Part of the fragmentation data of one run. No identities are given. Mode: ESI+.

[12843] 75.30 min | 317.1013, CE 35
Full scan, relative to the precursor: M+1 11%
**++++ [> 50 %]** 233.0189
**++ [5–20 %]** 230.9765 232.0231

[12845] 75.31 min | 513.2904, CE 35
**++++ [> 50 %]** 439.2160 453.1492 495.3836
**+++ [20–50 %]** 190.9586 233.1152 267.2087 279.1245 323.0658 351.0121 355.2629 368.7574 371.1921 383.3246 425.2112 433.9075 469.4496 492.6566
**++ [5–20 %]** 467.2544

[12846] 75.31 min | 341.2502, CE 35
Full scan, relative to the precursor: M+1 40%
**++++ [> 50 %]** 325.2748
**++ [5–20 %]** 307.2495 324.6706

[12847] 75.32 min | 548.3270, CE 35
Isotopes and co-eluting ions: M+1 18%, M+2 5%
**++++ [> 50 %]** 513.9289 514.9909
**+++ [20–50 %]** 252.0645 323.9509
**++ [5–20 %]** 190.8974 206.9832 208.0871 209.0578 235.0571 251.0270 253.1154 264.0807 278.9849 280.0760 295.8521 323.0328 325.0476 513.1252

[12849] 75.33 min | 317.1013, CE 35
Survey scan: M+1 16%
**++++ [> 50 %]** 233.0384
**++ [5–20 %]** 230.9684 232.0179

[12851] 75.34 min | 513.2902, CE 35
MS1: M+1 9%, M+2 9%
**++++ [> 50 %]** 495.2737
**+++ [20–50 %]** 179.1044 235.2774 277.0724 301.2607 311.1205 325.1166 353.2918 377.6906 379.2176 381.1782 383.3756 391.1445 469.4028 479.2313
**++ [5–20 %]** 339.3181 344.9611 485.3404

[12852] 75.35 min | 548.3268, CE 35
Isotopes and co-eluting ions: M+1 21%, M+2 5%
**++++ [> 50 %]** 513.9743 514.8889
**+++ [20–50 %]** 253.1006 324.0320 513.0350
**++ [5–20 %]** 190.9805 206.9948 208.0390 234.8918 235.9185 251.0697 252.0110 265.0974 278.8712 296.8538 323.0396 325.1171 351.8570

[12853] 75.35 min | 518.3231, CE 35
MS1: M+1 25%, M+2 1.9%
**++++ [> 50 %]** 184.0107 271.1009 501.2519
**+++ [20–50 %]** 185.0969
**++ [5–20 %]** 432.9857
**+ [≤ 5 %]** 475.1887

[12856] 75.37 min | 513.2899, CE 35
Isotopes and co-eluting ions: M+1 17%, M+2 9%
**++++ [> 50 %]** 382.9688 395.3548 409.2952 411.3309 427.4445 439.2461 450.3192 495.0262
**+++ [20–50 %]** 177.0498 204.9854 234.9605 269.0782 308.1400 309.2053 425.3218 452.9153 455.0743 470.3130

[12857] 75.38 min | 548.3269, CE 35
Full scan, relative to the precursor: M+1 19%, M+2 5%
**++++ [> 50 %]** 513.9464 514.9382
**+++ [20–50 %]** 252.0042 323.0308 323.9724 513.1975
**++ [5–20 %]** 190.9860 207.0212 208.0802 234.9964 235.9262 250.9749 253.1265 278.9512 296.0721 297.0669 324.9590 351.8544

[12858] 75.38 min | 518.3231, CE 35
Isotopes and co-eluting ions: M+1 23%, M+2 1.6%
**++++ [> 50 %]** 184.0126 271.0604 501.4037
**+++ [20–50 %]** 184.9500
**++ [5–20 %]** 433.1044 500.7630
**+ [≤ 5 %]** 475.1149

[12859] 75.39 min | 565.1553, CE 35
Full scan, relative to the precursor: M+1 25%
**++++ [> 50 %]** 271.0200
**+++ [20–50 %]** 433.0975
**++ [5–20 %]** 403.2023
**+ [≤ 5 %]** 547.4918

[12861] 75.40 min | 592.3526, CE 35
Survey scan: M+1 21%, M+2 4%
**++++ [> 50 %]** 235.0379 251.0893 322.9487 556.9022
**+++ [20–50 %]** 191.0588 207.0870 219.0040 263.1076 278.9144 295.0149 338.7939 367.0678 412.9442 556.2585
**++ [5–20 %]** 320.8983 350.7090 394.8879 514.4882

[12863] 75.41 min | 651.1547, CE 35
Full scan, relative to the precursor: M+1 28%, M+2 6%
**++++ [> 50 %]** 271.0532 519.0917
**++ [5–20 %]** 433.0468 565.1137
**+ [≤ 5 %]** 403.1748 474.9880

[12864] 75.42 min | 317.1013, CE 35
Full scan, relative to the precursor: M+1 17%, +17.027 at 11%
**++++ [> 50 %]** 233.0779 234.0297
**++ [5–20 %]** 231.0120 232.1255

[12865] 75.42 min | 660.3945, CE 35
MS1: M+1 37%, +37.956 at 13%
**++++ [> 50 %]** 463.3693 607.3325
**+++ [20–50 %]** 445.3892
**+ [≤ 5 %]** 571.3447 589.5117 625.4208 642.4459

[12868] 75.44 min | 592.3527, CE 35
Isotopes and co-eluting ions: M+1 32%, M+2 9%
**++++ [> 50 %]** 322.9399 556.8576
**+++ [20–50 %]** 191.0601 207.0373 218.9852 234.9558 251.1419 263.0334 279.0415 294.9995 367.0997
**++ [5–20 %]** 306.9793 338.6829 350.9079 412.4879 413.1252 448.9073 574.3586

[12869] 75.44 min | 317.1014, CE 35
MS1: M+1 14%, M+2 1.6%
**++++ [> 50 %]** 233.0500 234.0279
**++ [5–20 %]** 231.0692 232.0898

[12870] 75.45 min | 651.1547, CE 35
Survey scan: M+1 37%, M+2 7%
**++++ [> 50 %]** 271.0430 519.0886
**++ [5–20 %]** 564.9958
**+ [≤ 5 %]** 403.2013 433.1620 475.1700 633.1047

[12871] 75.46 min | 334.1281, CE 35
**++++ [> 50 %]** 314.1197 316.1559 322.9106
**+++ [20–50 %]** 288.1812 317.0449
**++ [5–20 %]** 144.0080 169.0378 218.1855 236.1411 239.1121 274.2598 278.2720 286.3513 304.3483 313.3629 315.3109 319.2830 332.0559

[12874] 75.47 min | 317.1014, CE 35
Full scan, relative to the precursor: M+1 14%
**++++ [> 50 %]** 233.0547 234.0346
**++ [5–20 %]** 231.0587 232.2190

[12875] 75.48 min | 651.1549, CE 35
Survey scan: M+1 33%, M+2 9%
**++++ [> 50 %]** 271.1068 519.1119
**++ [5–20 %]** 433.0687
**+ [≤ 5 %]** 403.1797 475.0636 565.1487

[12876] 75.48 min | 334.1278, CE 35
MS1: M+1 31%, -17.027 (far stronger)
**++++ [> 50 %]** 314.1244 316.3221 322.7504
**++ [5–20 %]** 96.9696 195.1091 199.1371 239.1731 256.0893 258.1983 273.3175 287.1717 288.2620 290.2283 298.1390 299.2794 306.1552 315.1970
**+ [≤ 5 %]** 257.1235

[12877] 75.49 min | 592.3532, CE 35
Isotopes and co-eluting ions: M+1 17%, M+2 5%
**++++ [> 50 %]** 323.0646 449.1501 557.1198
**+++ [20–50 %]** 191.0684 207.0172 234.9753 251.0507 263.0300 279.0615 294.7739 367.0378 449.7670 556.4865
**++ [5–20 %]** 218.9362 394.9838 413.0991 555.7722 574.3774

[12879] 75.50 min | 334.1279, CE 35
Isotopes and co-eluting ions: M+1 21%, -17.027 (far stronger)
**++++ [> 50 %]** 316.2304 322.7592
**+++ [20–50 %]** 314.0837
**++ [5–20 %]** 207.9197 258.2460 288.0234 292.8025 298.1695 306.1476 313.3452 316.9365
**+ [≤ 5 %]** 143.9126 164.0206 189.1553 206.1866 215.7655 297.2404 299.2878

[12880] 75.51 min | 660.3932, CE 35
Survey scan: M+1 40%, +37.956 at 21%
**++++ [> 50 %]** 463.2839 607.3604
**++ [5–20 %]** 445.4271
**+ [≤ 5 %]** 625.0409

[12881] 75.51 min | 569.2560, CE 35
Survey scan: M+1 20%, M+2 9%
**++++ [> 50 %]** 426.0760 511.3355
**+++ [20–50 %]** 309.1199 321.1249 365.1791 439.3469 481.0004 495.3008 509.0577 523.1573 537.3060 538.1011 550.5076 551.4012
**++ [5–20 %]** 295.2236 395.2955 421.3223 441.1677

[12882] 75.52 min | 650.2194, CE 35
**++++ [> 50 %]** 272.2636 363.2390 519.7086 631.4437 632.4698
**+++ [20–50 %]** 361.4399 370.3139 441.2257 490.3496 537.0778 562.1861 573.3692 589.3701 590.6900 591.3932 601.3196
**++ [5–20 %]** 263.1923 483.4802

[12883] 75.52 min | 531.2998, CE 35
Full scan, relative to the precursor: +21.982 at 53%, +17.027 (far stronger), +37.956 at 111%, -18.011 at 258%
**++++ [> 50 %]** 387.2095 457.4254 471.4108 513.3367
**+++ [20–50 %]** 168.9561 255.0708 282.3270 311.2537 316.2133 336.9948 339.3479 383.3090 399.1392 411.1500 444.1362 447.4168 501.1953 512.4547

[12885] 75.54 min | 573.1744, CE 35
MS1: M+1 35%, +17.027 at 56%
**++++ [> 50 %]** 287.2055 429.8709 554.4866
**+++ [20–50 %]** 202.9855 255.3149 339.3337 367.2532 369.1683 371.1667 409.2044 441.4457 443.1624 491.2664 497.0237 499.3611 519.2358 540.3253 555.5123

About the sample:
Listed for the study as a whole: Petroselinum crispum, blank sample
Mass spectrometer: LTQ-FT (Thermo Fisher Scientific)
Run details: treatment: greenhouse grown; organism: Petroselinum crispum; cultivar: Paramount; tissue: shoot
Title: LC-MS analysis of parsley
